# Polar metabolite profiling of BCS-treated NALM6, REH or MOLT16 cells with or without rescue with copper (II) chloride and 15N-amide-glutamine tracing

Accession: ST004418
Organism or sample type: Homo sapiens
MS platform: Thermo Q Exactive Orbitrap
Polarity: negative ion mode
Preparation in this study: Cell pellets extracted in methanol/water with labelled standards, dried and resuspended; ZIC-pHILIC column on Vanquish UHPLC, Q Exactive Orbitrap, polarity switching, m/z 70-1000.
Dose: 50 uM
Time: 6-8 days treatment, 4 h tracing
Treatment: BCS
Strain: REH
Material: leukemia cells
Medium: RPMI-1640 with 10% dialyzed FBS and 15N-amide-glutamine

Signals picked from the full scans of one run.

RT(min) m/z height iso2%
10.98 553.081 1.7e5 -
10.99 172.959 2.2e5 -
10.99 116.037 2.1e5 -
10.99 149.011 1.8e5 -
11.01 118.016 4.3e5 -
11.01 161.028 2.0e5 -
11.01 440.999 1.7e5 -
11.03 135.026 1.8e6 -
11.03 135.074 5.9e5 -
11.03 208.047 5.7e5 -
11.03 135.024 5.3e5 -
11.03 100.041 4.9e5 -
11.03 207.005 4.2e5 -
11.03 497.056 4.0e5 -
11.03 135.021 3.6e5 -
11.03 96.978 3.4e5 -
11.03 201.053 2.2e5 -
11.03 424.055 1.9e5 -
11.03 355.081 1.9e5 -
11.06 72.993 7.7e5 -
11.06 416.041 7.2e5 -
11.06 242.177 3.2e5 -
11.06 573.107 3.1e5 -
11.06 437.007 1.8e5 -
11.08 423.249 2.3e5 -
11.08 135.026 2.5e6 -
11.08 528.960 1.2e6 -
11.08 422.994 1.1e6 -
11.08 134.049 5.2e5 -
11.08 367.487 4.3e5 -
11.08 278.057 3.5e5 -
11.08 602.988 3.2e5 -
11.08 738.979 3.0e5 -
11.08 452.994 2.9e5 -
11.08 368.484 2.4e5 -
11.08 262.527 1.9e5 -
11.08 101.005 1.8e5 -
11.08 101.004 1.6e5 -
11.10 319.044 1.2e6 -
11.10 282.519 4.0e5 -
